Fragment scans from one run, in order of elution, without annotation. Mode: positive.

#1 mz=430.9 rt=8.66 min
mz = 71.3 76.4 91.0 109.1 111.6 134.1 159.0 160.0 160.1 168.1 184.9 226.9 229.1 277.2 311.3 312.3 336.6 362.3 428.3 431.2 431.3
rel_int = 24.0 33.3 96.9 62.5 32.3 37.5 100.0 43.8 11.5 45.8 39.6 72.9 17.7 32.3 47.9 38.5 5.2 38.5 37.5 24.0 42.7

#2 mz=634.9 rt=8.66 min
mz = 85.9 89.5 91.0 159.0 161.1 173.4 175.0 181.0 181.1 195.1 221.1 226.6 227.0 228.0 240.9 257.0 283.3 364.3 385.2 408.6 457.0 534.4 597.4 597.9 600.9 632.4 634.5 634.8
rel_int = 8.3 8.3 10.7 43.9 8.5 9.7 8.1 8.5 8.7 10.3 9.9 9.3 100.0 9.1 8.7 8.5 9.1 8.5 9.7 8.3 8.1 8.5 11.7 9.1 11.9 8.7 8.3 12.3

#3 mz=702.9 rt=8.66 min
mz = 74.3 91.0 102.1 132.1 159.0 160.0 194.1 202.1 216.9 227.0 227.0 228.0 339.1 360.2 362.9 363.0 420.9 490.9 628.0 637.4 659.3 673.6 677.5 699.4 699.7 700.5 700.8 702.7
rel_int = 10.9 12.3 10.4 10.1 42.9 10.6 13.0 11.3 10.1 100.0 18.9 10.6 11.1 10.9 10.6 15.8 11.6 10.4 11.1 12.0 17.7 10.1 11.3 10.1 10.1 11.8 11.1 13.4

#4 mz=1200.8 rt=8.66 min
mz = 47.5 138.5 159.0 213.0 219.2 227.0 237.7 274.1 279.2 285.0 374.3 430.9 479.3 537.4 670.7 775.7 799.0 845.6 847.5 857.8 890.6 921.6 922.6 939.6 966.3 1143.0 1185.5 1200.8
rel_int = 26.9 21.2 40.9 20.2 34.2 50.3 21.2 22.8 24.3 19.7 19.7 19.7 22.8 21.2 23.3 19.2 25.9 21.2 25.9 19.2 22.3 32.6 22.8 21.2 23.3 20.2 21.2 100.0

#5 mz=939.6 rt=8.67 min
mz = 55.5 128.9 159.0 160.0 169.0 226.9 244.9 266.0 275.1 298.9 352.9 353.9 367.4 435.2 443.3 445.4 471.9 517.3 599.4 698.5 702.9 713.6 877.7 902.7 920.3 936.9 937.2 939.6
rel_int = 13.3 13.0 20.0 16.2 17.8 100.0 14.0 14.3 12.7 20.9 14.3 17.8 13.6 13.6 14.3 13.3 14.9 15.6 13.6 13.6 16.5 15.9 13.0 14.9 18.1 13.6 13.6 23.8

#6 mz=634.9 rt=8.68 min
mz = 45.1 60.1 72.1 141.9 159.0 161.0 163.0 177.1 187.1 226.9 227.0 228.0 252.9 271.0 301.2 314.9 362.9 435.3 437.9 460.8 474.9 487.4 506.3 597.9 598.4 610.4 610.4 632.5
rel_int = 31.2 21.0 21.0 26.3 80.7 27.4 20.4 25.8 24.7 25.3 100.0 22.0 27.4 21.5 23.1 22.0 22.6 28.0 23.1 24.2 22.6 25.3 26.3 26.9 22.6 23.1 31.2 27.4

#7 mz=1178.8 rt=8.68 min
mz = 109.2 132.6 216.9 226.8 226.9 230.1 235.1 242.9 260.2 294.9 298.9 319.3 320.9 362.9 375.1 430.9 439.1 499.0 577.2 643.6 662.6 682.9 695.8 702.9 816.3 827.8 1116.1 1128.4
rel_int = 18.9 24.9 18.9 22.7 100.0 18.5 21.5 18.5 16.7 32.6 21.0 16.7 18.0 20.6 18.9 34.3 22.7 18.5 23.2 16.7 18.5 16.7 17.6 20.6 17.6 18.9 17.2 27.9

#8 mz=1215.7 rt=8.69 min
mz = 51.1 159.0 227.0 251.1 281.0 302.1 329.3 336.9 362.9 380.7 430.9 472.9 528.8 669.1 712.8 828.8 867.8 875.3 888.0 889.7 949.4 990.5 1013.9 1038.2 1060.5 1109.7 1201.1 1215.7
rel_int = 24.7 79.6 100.0 26.5 26.5 27.1 27.1 25.3 38.3 29.0 24.7 30.2 24.7 30.9 33.3 26.5 23.5 25.3 23.5 27.1 24.7 27.1 26.5 28.4 25.3 27.1 24.1 64.2

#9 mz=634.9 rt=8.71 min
mz = 71.9 91.0 101.1 146.8 159.0 161.0 164.9 183.0 227.0 227.0 228.0 228.9 230.9 257.6 317.1 367.2 368.6 387.2 430.8 446.9 514.4 514.5 562.5 569.3 598.9 599.4 631.5 634.5
rel_int = 10.5 8.0 10.5 8.7 51.9 11.3 8.1 8.6 100.0 8.7 11.3 9.5 8.7 13.1 13.5 8.7 9.7 8.6 10.5 10.1 8.3 8.7 8.3 8.3 9.3 9.3 10.3 9.1

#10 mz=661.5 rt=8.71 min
mz = 116.5 161.1 162.1 163.1 174.9 184.9 207.1 225.1 227.1 305.2 320.9 325.1 354.3 436.0 457.3 470.0 502.5 549.3 550.0 551.3 595.4 658.0 658.4 658.5 658.8 659.4 661.4 661.5
rel_int = 42.7 42.7 45.6 47.6 49.5 48.5 41.7 44.7 51.5 52.4 63.1 100.0 50.5 42.7 48.5 42.7 41.7 64.1 48.5 44.7 51.5 46.6 49.5 43.7 60.2 47.6 63.1 98.0

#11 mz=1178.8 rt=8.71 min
mz = 81.7 159.1 172.1 227.0 243.9 259.2 260.9 362.9 415.3 430.9 432.9 439.2 494.9 498.9 498.9 499.0 507.2 566.9 586.9 600.9 618.7 635.1 651.9 680.1 907.3 997.8 1039.7 1136.7
rel_int = 28.9 41.7 22.2 80.0 27.2 22.2 24.4 72.2 21.7 100.0 23.3 26.1 23.3 21.7 27.8 22.8 21.7 21.7 33.3 24.4 21.7 27.2 22.8 27.8 23.9 21.7 23.3 23.3

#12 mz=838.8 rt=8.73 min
mz = 79.6 96.2 108.3 141.1 159.0 195.1 219.1 227.0 277.1 295.0 301.2 316.9 320.0 347.2 355.2 362.9 385.3 420.8 430.9 434.9 443.3 443.8 601.9 638.1 716.4 772.0 835.8 837.0
rel_int = 7.1 5.8 7.2 5.3 38.4 5.6 5.6 100.0 5.4 6.0 6.1 5.5 7.1 5.4 5.6 21.3 6.2 5.4 11.0 9.5 6.0 6.0 6.6 8.1 6.7 5.6 5.6 5.6

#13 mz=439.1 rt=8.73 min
mz = 108.0 178.1 238.8 302.2 371.2 372.2 372.2 389.2 412.2 419.3 428.7 437.3
rel_int = 40.8 39.8 10.2 29.6 100.0 35.7 43.9 34.7 16.3 13.3 43.9 50.0

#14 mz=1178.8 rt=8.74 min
mz = 109.9 135.0 159.0 159.0 206.3 227.0 227.9 241.0 259.2 294.9 307.1 362.9 371.2 389.3 430.9 432.9 498.9 503.2 517.3 545.1 566.9 608.9 633.8 634.9 792.6 824.1 952.8 1065.7
rel_int = 24.9 24.9 23.2 35.6 28.2 100.0 24.9 35.0 48.0 23.7 23.7 46.9 24.3 26.0 31.6 29.4 24.3 24.3 26.6 29.4 33.3 31.6 31.1 26.6 24.3 33.9 29.4 34.5

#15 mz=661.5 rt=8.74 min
mz = 45.1 81.6 131.5 139.0 159.0 162.1 287.2 298.9 304.2 383.3 420.9 440.2 459.5 464.8 474.8 477.9 489.3 500.5 504.4 509.0 549.3 551.4 601.5 624.4 642.5 659.6 661.4 661.5
rel_int = 50.0 42.7 50.0 47.9 44.8 51.0 44.8 42.7 42.7 50.0 45.8 54.2 52.1 50.0 53.1 46.9 51.0 44.8 55.2 52.1 100.0 68.8 49.0 44.8 46.9 62.5 75.0 72.9

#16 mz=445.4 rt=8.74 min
mz = 108.0 156.4 158.9 159.0 176.1 177.0 179.0 182.9 213.1 215.1 233.8 235.8 242.9 247.2 252.9 258.2 273.2 299.1 321.1 363.2 389.4 399.2 404.3 442.3 443.3 445.2 445.3 445.4
rel_int = 33.8 30.8 26.3 43.6 27.1 14.3 40.6 35.3 23.3 28.6 27.1 34.6 36.8 25.6 24.8 42.1 42.8 22.6 32.3 26.3 25.6 19.5 20.3 33.1 21.8 24.8 19.5 100.0

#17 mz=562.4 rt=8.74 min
mz = 77.5 159.0 167.1 167.1 177.0 184.9 209.0 218.9 226.9 237.2 242.9 263.1 276.2 277.1 308.0 330.9 355.2 364.2 389.3 429.3 459.3 493.3 505.4 526.9 559.5 559.8 562.4 562.5
rel_int = 38.2 94.1 42.2 46.1 57.9 51.0 39.2 55.9 61.8 38.2 48.0 50.0 40.2 38.2 40.2 37.3 38.2 39.2 48.0 37.3 39.2 41.2 39.2 42.2 50.0 48.0 100.0 38.2

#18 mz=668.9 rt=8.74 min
mz = 71.2 82.1 103.0 159.0 170.2 196.1 209.0 227.0 227.9 230.9 235.1 275.2 291.1 309.1 311.3 480.3 612.4 642.5 644.4 651.7 651.9 652.4 653.2 666.4 666.5 667.1 668.8 669.1
rel_int = 50.0 43.3 44.4 100.0 48.9 56.7 45.6 83.3 46.7 45.6 48.9 51.1 53.3 46.7 93.3 48.9 57.8 60.0 53.3 47.8 65.6 63.3 60.0 53.3 48.9 47.8 63.3 64.5

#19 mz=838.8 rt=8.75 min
mz = 55.0 67.8 74.7 105.3 136.4 149.1 159.0 191.1 197.7 227.0 230.9 294.9 309.8 322.9 337.2 342.2 362.9 363.9 430.5 430.9 459.4 510.8 556.5 586.6 599.4 750.8 836.9 838.6
rel_int = 10.4 11.4 9.5 12.4 11.4 10.1 45.6 10.4 9.7 100.0 12.6 9.7 9.3 11.6 11.2 9.7 38.3 10.6 10.8 25.0 10.4 9.5 9.3 10.6 9.3 12.6 9.9 14.7

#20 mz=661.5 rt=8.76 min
mz = 74.5 95.1 95.1 129.0 133.0 136.1 159.1 161.1 179.1 211.3 216.9 225.1 244.0 301.2 311.3 320.9 377.2 383.1 439.2 445.3 549.5 551.3 629.6 657.9 658.8 659.4 659.6 661.5
rel_int = 37.4 50.4 45.5 51.2 38.2 38.2 38.2 41.5 35.8 36.6 38.2 62.6 37.4 45.5 39.8 39.0 36.6 41.5 35.8 35.8 38.2 38.2 49.6 45.5 36.6 52.8 45.5 100.0

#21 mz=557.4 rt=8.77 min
mz = 159.0 165.1 165.2 182.6 216.9 251.1 287.2 304.1 327.6 360.8 366.9 401.3 404.2 405.3 417.3 444.8 446.4 471.4 487.4 501.4 502.4 525.9 554.2 554.4 554.9 555.4 557.3 557.4
rel_int = 21.2 24.0 39.0 20.5 31.5 24.0 34.9 24.7 21.9 21.9 22.6 24.0 24.7 26.0 26.7 28.1 24.0 22.6 28.8 30.8 21.2 22.6 24.0 34.9 26.7 24.0 30.1 100.0

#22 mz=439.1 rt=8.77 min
mz = 71.8 145.1 163.1 171.0 181.1 186.9 328.8 329.9 331.0 371.2 372.2 373.2 380.3 389.2 395.2 437.2 437.2
rel_int = 4.9 34.6 40.6 32.7 45.6 29.7 31.7 31.7 17.8 100.0 25.7 37.6 26.7 60.4 41.6 27.7 37.6

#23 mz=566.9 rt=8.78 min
mz = 86.5 109.5 115.2 117.8 144.4 158.9 159.0 179.0 181.1 222.1 227.0 227.0 227.9 230.9 318.6 362.9 372.2 384.8 389.2 437.0 461.3 475.2 515.3 532.4 545.4 546.4 564.4 565.4
rel_int = 14.4 13.1 15.3 11.4 13.6 17.4 100.0 18.6 19.9 17.4 78.4 18.6 24.6 46.2 15.3 11.9 14.8 15.3 14.4 14.0 16.1 14.8 14.4 14.8 21.6 17.8 12.7 13.1

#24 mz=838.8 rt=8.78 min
mz = 49.0 57.2 83.1 83.8 150.8 157.8 159.0 227.0 227.0 228.0 243.1 243.9 275.1 294.9 307.0 313.1 333.2 349.2 362.9 367.2 430.9 434.8 439.9 459.8 552.8 669.6 696.8 836.5
rel_int = 16.3 10.2 10.5 10.5 12.9 9.6 30.3 100.0 10.7 10.9 9.6 9.4 10.0 25.7 10.5 9.8 11.1 10.0 49.7 10.9 19.0 10.5 9.8 9.8 9.6 11.5 10.9 10.9

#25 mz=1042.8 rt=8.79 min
mz = 100.0 105.5 108.6 118.7 123.7 133.7 159.0 159.0 161.0 187.1 227.0 263.1 362.9 430.9 434.9 440.1 447.4 498.9 499.9 542.9 566.9 566.9 634.9 654.7 655.8 660.8 690.9 728.8
rel_int = 28.4 21.9 20.4 22.9 22.4 19.4 71.1 27.4 19.9 20.9 100.0 22.4 37.3 30.8 20.4 26.4 20.9 59.2 20.9 24.4 30.3 20.4 20.4 23.4 20.4 20.4 25.9 23.9

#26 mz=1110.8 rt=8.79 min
mz = 85.7 159.0 175.6 226.5 227.0 259.1 294.9 303.2 336.1 357.3 362.9 381.3 401.2 430.9 430.9 433.9 437.2 439.2 494.8 566.9 605.4 813.7 840.7 881.5 887.2 919.6 1084.7 1108.4
rel_int = 31.1 29.9 29.9 29.3 100.0 23.8 57.9 32.3 30.5 25.6 50.6 22.6 33.5 92.1 63.4 23.2 26.2 44.5 22.6 23.8 22.6 24.4 25.6 29.9 32.3 29.3 25.6 25.0

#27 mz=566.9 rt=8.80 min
mz = 56.7 71.4 71.7 75.8 85.0 91.0 126.1 127.1 128.4 143.1 149.1 159.0 160.0 170.1 227.0 229.2 239.1 252.9 254.1 275.9 305.2 317.1 362.9 383.2 399.3 431.3 501.4 551.4
rel_int = 11.6 10.1 12.2 13.4 12.7 13.2 11.4 11.4 12.4 11.6 13.2 100.0 13.9 10.4 55.2 13.7 10.4 11.1 10.6 15.7 10.4 10.4 11.1 11.6 10.6 11.1 10.4 12.2

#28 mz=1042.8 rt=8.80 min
mz = 55.8 112.2 158.8 159.0 171.4 172.6 201.0 227.0 230.7 294.6 294.9 362.9 363.9 405.0 423.9 430.9 431.9 441.2 473.2 498.9 499.0 517.5 567.0 623.5 634.9 681.8 818.2 1040.8
rel_int = 20.7 23.5 24.4 22.1 22.1 19.7 21.1 100.0 20.2 21.1 20.2 49.3 20.7 22.5 20.2 74.2 20.2 24.4 20.7 41.3 27.2 24.9 21.6 20.2 20.2 20.2 25.3 24.9

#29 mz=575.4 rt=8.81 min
mz = 159.0 175.1 225.3 226.9 238.9 249.1 311.2 323.9 333.3 351.2 360.2 371.2 375.3 377.3 430.0 438.5 463.3 464.3 473.3 489.4 507.3 515.2 556.3 572.4 572.5 573.4 575.4 575.5
rel_int = 36.8 39.5 37.7 33.3 55.3 43.0 31.6 36.8 36.8 43.8 41.2 86.0 36.0 36.0 32.4 44.7 87.7 36.0 36.0 44.7 42.1 36.0 43.8 39.5 35.1 50.9 100.0 35.1

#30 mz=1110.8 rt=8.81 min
mz = 68.9 91.0 106.9 126.2 141.0 159.0 227.0 227.0 229.6 238.5 266.0 323.2 329.2 362.9 363.9 423.9 430.9 484.9 498.9 527.4 531.3 532.3 567.9 570.5 593.1 703.5 867.8 933.8
rel_int = 21.0 16.8 16.4 16.8 15.6 21.0 100.0 15.3 14.9 14.9 16.8 20.2 17.2 28.2 27.9 17.2 29.8 17.6 35.9 16.0 22.5 18.3 15.3 19.8 17.2 15.3 19.1 16.4

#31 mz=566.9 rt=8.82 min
mz = 59.7 60.3 66.1 91.0 93.8 95.1 122.1 131.5 144.9 159.0 160.0 161.0 171.2 217.0 227.0 227.9 230.9 234.1 241.0 248.9 252.9 298.9 396.2 431.3 431.6 490.5 564.4 566.6
rel_int = 22.1 16.9 19.0 21.2 21.2 18.6 18.2 23.8 18.2 100.0 22.9 18.2 17.3 25.5 85.3 44.6 18.6 17.3 22.9 23.8 17.7 21.2 21.2 20.8 27.3 20.3 21.2 19.0

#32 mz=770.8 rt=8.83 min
mz = 112.9 119.1 123.0 136.1 158.5 159.0 159.9 162.2 224.2 227.0 236.0 294.9 298.6 317.2 329.1 362.9 363.9 371.2 391.2 430.3 463.3 531.5 598.3 623.6 725.6 749.0 762.3 767.5
rel_int = 10.3 8.2 8.4 9.4 10.5 32.5 10.9 8.4 10.7 100.0 8.8 19.3 8.6 9.0 9.6 14.4 8.6 9.4 9.0 8.6 9.4 10.3 10.9 8.8 11.7 9.2 10.3 10.3

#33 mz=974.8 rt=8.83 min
mz = 159.0 227.0 233.1 263.1 294.9 320.9 362.9 363.9 370.9 430.9 431.0 494.8 498.9 499.9 552.4 566.9 629.5 631.3 651.9 756.7 770.8 772.6 859.7 906.8 909.6 914.1 971.9 972.8
rel_int = 13.2 100.0 11.8 12.1 26.2 16.0 40.2 17.1 13.2 70.8 12.7 13.5 21.2 18.5 11.8 15.7 12.4 12.4 13.0 12.7 13.5 11.8 11.8 13.2 11.8 12.7 13.0 13.8

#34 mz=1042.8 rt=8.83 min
mz = 152.1 159.0 226.8 227.0 228.0 319.2 362.9 379.9 389.2 396.5 404.9 430.9 431.0 431.9 445.4 487.2 498.9 499.9 499.9 566.9 570.4 588.5 632.5 639.1 639.4 775.3 786.7 816.5
rel_int = 20.6 68.1 18.3 100.0 16.0 16.3 28.8 20.6 19.5 19.8 21.8 27.6 18.3 18.7 18.7 17.1 36.2 20.2 16.7 17.5 18.3 18.7 18.3 17.1 17.1 17.1 18.3 17.5

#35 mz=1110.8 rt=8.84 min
mz = 114.6 120.1 159.0 193.1 215.7 227.0 244.0 247.4 271.0 294.9 359.2 360.3 362.9 366.9 414.8 426.3 430.9 430.9 431.9 481.4 514.4 524.8 567.0 634.9 698.9 702.9 770.9 935.1
rel_int = 39.0 40.7 37.8 27.1 22.6 100.0 29.9 26.0 23.7 65.5 24.9 22.6 89.3 22.6 22.0 23.2 42.4 72.9 31.1 23.2 22.6 36.7 22.6 26.0 26.6 33.3 27.1 28.2

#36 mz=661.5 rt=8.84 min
mz = 47.4 151.1 155.1 159.0 161.1 162.1 179.1 184.9 194.1 225.1 226.1 226.9 247.1 250.9 252.9 284.8 298.9 355.1 433.9 489.3 499.5 544.5 590.4 602.4 603.4 659.6 661.5 661.6
rel_int = 39.7 44.4 50.8 37.3 33.3 35.7 34.1 35.7 33.3 71.4 32.5 35.7 36.5 34.1 38.1 34.9 38.1 34.9 40.5 38.9 33.3 33.3 36.5 38.1 34.9 48.4 100.0 44.4

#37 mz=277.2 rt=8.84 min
mz = 170.0 180.0 214.0 275.2 277.2
rel_int = 100.0 55.0 23.0 35.0 36.0

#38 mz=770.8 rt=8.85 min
mz = 58.1 91.0 118.8 133.0 137.1 144.9 159.0 205.1 227.0 228.0 229.0 230.9 278.1 283.1 362.9 388.2 403.6 430.9 518.8 524.3 586.4 646.1 689.9 735.5 736.5 767.7 768.5 768.7
rel_int = 7.4 9.8 7.5 8.8 8.6 8.2 40.5 7.5 100.0 12.6 7.4 9.1 7.4 7.5 18.3 9.4 7.8 13.7 7.7 7.8 7.8 7.5 10.9 8.6 7.5 8.8 13.7 11.5

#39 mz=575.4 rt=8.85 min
mz = 155.1 159.0 165.0 169.0 197.0 227.0 233.1 279.2 322.9 342.2 350.9 351.2 351.2 352.8 366.9 371.2 373.2 390.3 417.3 437.7 463.3 509.4 531.4 540.4 544.8 572.4 572.5 575.4
rel_int = 45.2 44.2 44.2 35.6 38.5 64.4 43.3 39.4 36.5 44.2 53.9 35.6 46.1 38.5 41.4 80.8 37.5 44.2 49.0 51.0 52.9 48.1 37.5 49.0 46.1 41.4 41.4 100.0

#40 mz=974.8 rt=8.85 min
mz = 114.4 125.3 159.0 159.0 171.4 227.0 227.0 229.0 280.1 288.1 295.0 298.9 310.2 362.5 362.9 430.9 431.9 491.0 498.9 499.0 502.9 524.9 570.4 742.6 749.5 763.4 890.7 971.1
rel_int = 13.6 12.8 46.7 12.8 15.8 100.0 15.8 14.1 16.8 12.5 14.4 18.8 13.6 13.6 36.7 37.0 13.6 18.5 13.9 13.9 13.6 12.5 12.8 13.0 13.9 12.5 14.4 12.5

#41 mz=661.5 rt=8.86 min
mz = 56.2 63.0 123.0 153.3 179.1 184.9 207.1 225.1 226.1 227.0 252.9 276.2 310.3 322.9 444.3 491.4 495.3 508.0 601.4 601.4 612.5 613.6 650.7 658.4 658.5 658.8 659.5 661.5
rel_int = 37.3 34.3 32.8 32.8 37.3 33.6 44.8 63.4 35.1 44.0 34.3 47.8 43.3 35.8 37.3 35.8 37.3 34.3 67.9 33.6 41.8 35.8 38.1 35.1 52.2 37.3 67.2 100.0

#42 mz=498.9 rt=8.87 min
mz = 45.2 51.6 91.0 93.0 131.9 141.0 159.0 163.1 184.9 205.0 217.1 227.0 227.0 228.0 228.0 230.9 231.0 259.1 275.2 322.9 368.3 371.2 399.2 432.3 457.3 467.8 471.3 496.3
rel_int = 33.3 26.4 21.9 18.4 16.9 19.9 100.0 19.4 23.9 23.4 17.9 44.3 19.9 16.4 16.9 27.4 20.4 17.9 21.9 20.4 22.4 17.9 17.9 19.9 17.9 22.4 26.4 24.9

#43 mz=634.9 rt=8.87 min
mz = 90.1 99.7 108.8 135.1 159.0 159.0 160.0 162.9 227.0 227.1 228.0 279.2 283.3 311.3 362.9 364.9 440.2 497.9 503.4 570.4 589.4 597.9 609.7 610.7 617.2 631.8 633.2 635.2
rel_int = 11.5 11.2 12.9 14.6 76.4 16.9 12.1 18.0 100.0 12.1 14.9 14.3 12.6 11.8 21.9 11.8 12.6 12.1 16.6 15.5 14.9 12.1 12.6 14.1 13.2 11.8 45.5 27.0

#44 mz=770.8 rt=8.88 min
mz = 93.0 96.1 119.1 159.0 177.7 227.0 228.0 229.7 267.2 277.1 303.1 314.3 346.1 352.9 362.9 363.2 399.3 430.9 439.2 452.8 551.4 567.4 583.5 626.8 712.6 741.5 767.6 770.7
rel_int = 10.4 10.4 10.6 80.8 12.4 100.0 26.5 13.1 14.9 13.4 10.9 11.1 10.9 11.1 38.9 13.1 12.1 48.7 16.2 10.9 12.4 12.9 10.6 11.1 10.6 10.6 16.2 19.7

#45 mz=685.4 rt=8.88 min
mz = 159.0 177.1 189.1 195.1 218.1 219.1 231.9 235.1 237.1 254.9 306.8 345.2 585.4 619.4 620.5 649.9 653.4 662.8 665.8 667.6 682.1 682.7 682.8 683.6 685.4 685.6 685.6 685.7
rel_int = 27.0 14.0 17.5 14.9 15.6 13.6 14.3 15.9 13.6 14.3 14.0 17.2 14.3 18.5 14.3 13.3 17.2 14.9 14.0 14.6 16.2 14.6 14.6 19.2 100.0 15.3 24.7 14.3

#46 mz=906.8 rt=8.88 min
mz = 130.1 147.8 157.1 159.0 181.8 226.9 227.0 228.0 243.9 265.1 269.1 294.9 350.2 353.1 362.9 363.9 364.9 411.2 430.9 431.0 483.8 507.1 545.5 566.9 684.8 873.6 892.0 894.2
rel_int = 13.4 12.4 8.9 48.4 12.9 11.0 100.0 12.0 12.7 8.9 9.9 12.0 13.6 11.3 28.4 8.9 11.7 9.2 28.6 15.0 9.2 11.3 9.9 12.4 10.6 9.2 11.0 9.2

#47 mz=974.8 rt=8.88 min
mz = 96.3 123.9 157.1 159.0 165.1 227.0 242.5 294.9 301.2 305.5 362.9 425.3 430.9 431.0 431.9 465.3 473.4 499.9 501.5 502.9 566.9 637.7 760.7 771.9 802.0 824.8 906.9 971.2
rel_int = 11.3 11.0 10.8 35.7 12.1 100.0 12.9 14.7 20.5 11.0 19.2 12.1 43.0 12.9 10.5 12.6 10.8 19.2 12.3 12.1 13.4 13.9 10.8 17.3 11.5 17.1 11.5 13.9

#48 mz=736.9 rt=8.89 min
mz = 56.6 75.5 155.0 162.0 214.0 227.0 227.1 239.7 247.9 276.9 278.2 294.9 329.2 329.3 357.3 370.1 397.2 402.4 413.3 430.9 538.4 567.4 631.4 641.5 673.9 699.5 733.6 736.5
rel_int = 42.3 46.4 64.9 46.4 42.3 100.0 43.3 42.3 55.7 60.8 53.6 42.3 46.4 58.7 42.3 49.5 91.7 45.4 50.5 43.3 44.3 52.6 54.6 51.6 52.6 45.4 44.3 60.8

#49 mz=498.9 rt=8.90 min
mz = 59.0 94.7 100.5 115.1 122.6 128.0 141.0 159.0 161.2 162.9 167.0 172.1 184.9 227.0 228.0 229.0 230.9 231.1 255.2 292.2 297.2 298.9 371.3 411.3 431.3 456.3 496.3 496.8
rel_int = 18.9 19.2 15.4 19.2 11.5 18.9 11.5 100.0 11.9 14.0 11.5 14.0 11.9 34.6 12.2 14.3 13.6 14.3 12.9 12.6 11.9 11.9 15.4 11.5 13.3 14.0 18.2 15.0

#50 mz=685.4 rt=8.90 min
mz = 119.0 123.1 133.0 183.6 216.9 228.0 243.9 244.4 356.8 359.2 388.9 397.3 406.8 420.8 420.9 457.4 465.2 467.4 483.4 503.4 572.6 619.7 625.4 683.6 685.4 685.6 685.6 685.7
rel_int = 23.9 27.3 29.5 30.1 23.9 26.7 25.0 23.9 32.4 25.6 23.3 23.3 23.9 26.7 27.3 32.4 26.7 25.0 23.9 25.6 30.1 38.1 23.9 40.3 100.0 36.4 31.2 26.1

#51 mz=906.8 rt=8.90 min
mz = 55.4 81.1 118.9 123.6 133.6 148.1 159.0 161.0 166.9 183.9 185.0 200.9 226.9 294.9 330.9 334.3 362.9 363.9 384.8 430.9 438.2 443.2 473.7 519.8 611.7 632.8 823.8 904.5
rel_int = 7.8 9.7 11.3 7.8 8.0 7.8 26.9 9.9 9.2 9.0 7.8 7.6 100.0 7.6 9.2 7.6 20.0 12.4 8.3 24.8 10.4 7.8 7.8 7.6 9.0 7.6 7.6 9.0

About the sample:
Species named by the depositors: Actinomyces
Acquired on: maXis
Title: ICBG Stuffs Upload
